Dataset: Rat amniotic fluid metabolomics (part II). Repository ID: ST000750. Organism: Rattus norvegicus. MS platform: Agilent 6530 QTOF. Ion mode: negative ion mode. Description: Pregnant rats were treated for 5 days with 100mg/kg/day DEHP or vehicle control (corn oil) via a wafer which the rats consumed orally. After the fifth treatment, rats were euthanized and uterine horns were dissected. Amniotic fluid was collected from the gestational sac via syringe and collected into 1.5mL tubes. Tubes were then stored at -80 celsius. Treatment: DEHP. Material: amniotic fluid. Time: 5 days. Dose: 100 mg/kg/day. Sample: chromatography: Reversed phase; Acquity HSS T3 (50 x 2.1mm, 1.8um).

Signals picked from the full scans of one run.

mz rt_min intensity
271.207 18.57 1.1e3
265.851 18.58 1.5e3
257.821 18.58 9.4e2
269.837 18.60 1.0e3
136.893 18.62 1.0e3
541.338 18.63 4.6e3
283.113 18.63 1.8e3
531.309 18.63 2.5e3
146.936 18.63 1.3e3
283.111 18.64 1.9e3
395.243 18.65 1.4e3
431.221 18.66 1.5e3
178.965 18.66 9.6e2
581.242 18.68 1.2e3
235.859 18.68 1.1e3
154.985 18.70 1.1e3
265.852 18.74 1.3e3
224.062 18.74 1.0e3
203.886 18.77 1.1e3
136.893 18.77 1.0e3
291.159 18.78 1.3e3
280.623 18.79 1.1e3
192.929 18.80 1.1e3
235.923 18.81 9.3e2
349.166 18.82 2.9e3
233.862 18.83 1.4e3
217.865 18.83 1.2e3
393.227 18.83 1.3e3
269.842 18.83 1.1e3
129.973 18.86 1.0e3
146.938 18.88 1.3e3
235.858 18.88 1.1e3
178.968 18.89 9.5e2
219.847 18.94 1.6e3
267.850 18.94 1.2e3
172.868 18.94 9.6e2
627.283 18.95 2.7e3
609.325 18.95 1.9e3
599.296 18.95 9.7e2
281.863 18.96 1.2e3
207.931 18.97 1.2e3
293.176 18.98 1.3e3
265.855 18.98 1.2e3
215.164 18.98 1.0e3
464.301 18.98 3.6e3
154.989 18.98 1.1e3
316.946 19.02 9.3e2
265.852 19.03 1.3e3
92.928 19.03 1.2e3
178.965 19.05 9.4e2
146.934 19.07 1.3e3
387.287 19.07 1.2e3
269.839 19.08 1.4e3
192.927 19.08 9.6e2
525.342 19.08 9.5e2
203.885 19.10 1.0e3
146.935 19.11 1.4e3
134.891 19.13 2.0e3
178.959 19.13 1.0e3
134.864 19.13 2.1e3
136.894 19.13 9.8e2
119.945 19.14 9.5e2
215.869 19.15 1.7e3
187.874 19.16 1.1e3
132.943 19.16 9.7e2
265.854 19.17 1.3e3
136.861 19.18 9.9e2
152.979 19.19 1.1e3
221.842 19.19 1.1e3
178.966 19.19 9.6e2
128.951 19.23 1.1e3
207.837 19.23 2.1e3
233.862 19.25 1.5e3
136.891 19.25 9.3e2
134.882 19.26 1.9e3
230.956 19.27 9.9e2
255.822 19.28 1.7e3
257.819 19.28 1.4e3
178.962 19.29 9.6e2
134.864 19.30 2.1e3
207.933 19.30 1.3e3
282.098 19.31 4.1e3
267.849 19.31 1.3e3
219.850 19.32 1.4e3
294.885 19.32 9.6e2
219.847 19.35 1.8e3
235.858 19.35 1.1e3
170.870 19.36 1.2e3
136.894 19.36 1.0e3
152.978 19.36 9.9e2
217.867 19.37 1.1e3
134.892 19.38 2.2e3
368.890 19.38 1.2e3
523.327 19.38 1.2e3
215.869 19.42 1.8e3
265.852 19.43 1.5e3
136.890 19.43 1.3e3
556.325 19.44 3.0e3
207.930 19.45 1.1e3
316.946 19.45 9.5e2
221.843 19.46 1.3e3
281.864 19.46 1.2e3
98.939 19.47 1.1e3
329.850 19.47 9.3e2
154.985 19.48 1.2e3
215.165 19.48 1.0e3
232.915 19.49 2.3e3
136.862 19.52 9.3e2
229.180 19.53 1.3e3
265.850 19.54 1.2e3
995.658 19.55 2.1e3
211.918 19.56 1.2e3
542.333 19.56 1.0e3
134.891 19.57 2.6e3
982.990 19.58 4.3e3
134.864 19.58 2.2e3
128.951 19.60 1.2e3
192.928 19.60 1.1e3
154.986 19.60 1.0e3
136.894 19.61 1.2e3
224.062 19.62 1.2e3
132.942 19.63 1.2e3
243.196 19.64 1.4e3
523.327 19.65 3.2e3
513.299 19.67 1.5e3
217.865 19.67 1.1e3
238.930 19.68 1.1e3
440.888 19.68 1.3e3
271.835 19.69 1.2e3
361.203 19.70 9.6e2
146.935 19.71 1.3e3
129.973 19.71 9.7e2
136.890 19.73 1.3e3
235.860 19.74 1.0e3
102.957 19.76 4.0e3
446.905 19.76 1.1e3
280.622 19.77 2.0e3
207.933 19.78 1.2e3
136.893 19.78 1.0e3
329.852 19.79 9.3e2
134.887 19.82 2.4e3
433.259 19.83 1.5e3
407.140 19.83 1.0e3
231.932 19.83 9.6e2
345.169 19.84 1.9e3
136.891 19.84 1.6e3
407.135 19.84 1.2e3
542.333 19.88 1.6e3
300.066 19.88 1.1e3
301.096 19.88 1.3e3
171.138 19.88 1.1e3
611.288 19.89 2.3e3
624.259 19.89 2.1e3
651.484 19.89 1.4e3
591.321 19.89 1.3e3
604.202 19.90 3.0e3
640.179 19.90 1.2e3
642.178 19.90 1.0e3
134.864 19.93 2.3e3
136.862 19.93 9.9e2
134.890 19.94 2.9e3
110.976 19.94 2.7e3
152.979 19.94 1.2e3
215.872 19.95 1.3e3
269.840 19.95 1.2e3
378.918 19.97 1.7e3
224.062 19.98 1.2e3
154.989 19.99 1.1e3
235.858 20.00 1.0e3
377.269 20.01 9.9e2
255.823 20.02 1.4e3
207.936 20.02 1.1e3
235.924 20.02 9.4e2
300.903 20.03 1.5e3
316.950 20.03 9.3e2
269.843 20.04 1.0e3
265.854 20.05 1.4e3
257.819 20.06 1.4e3
376.184 20.08 3.1e3
217.866 20.08 1.1e3
134.892 20.08 2.6e3
247.170 20.08 1.9e3
443.170 20.08 1.0e3
281.865 20.08 9.9e2
221.844 20.09 1.1e3
293.176 20.10 1.2e3
277.145 20.11 4.8e3
267.850 20.11 1.2e3
207.930 20.11 9.3e2
275.165 20.12 1.9e3
104.954 20.12 1.5e3
221.843 20.13 1.1e3
779.364 20.13 9.5e2
134.864 20.13 1.9e3
281.863 20.14 1.1e3
113.989 20.14 9.8e2
211.918 20.15 1.0e3
238.930 20.15 9.4e2
224.062 20.16 1.2e3
154.985 20.16 1.1e3
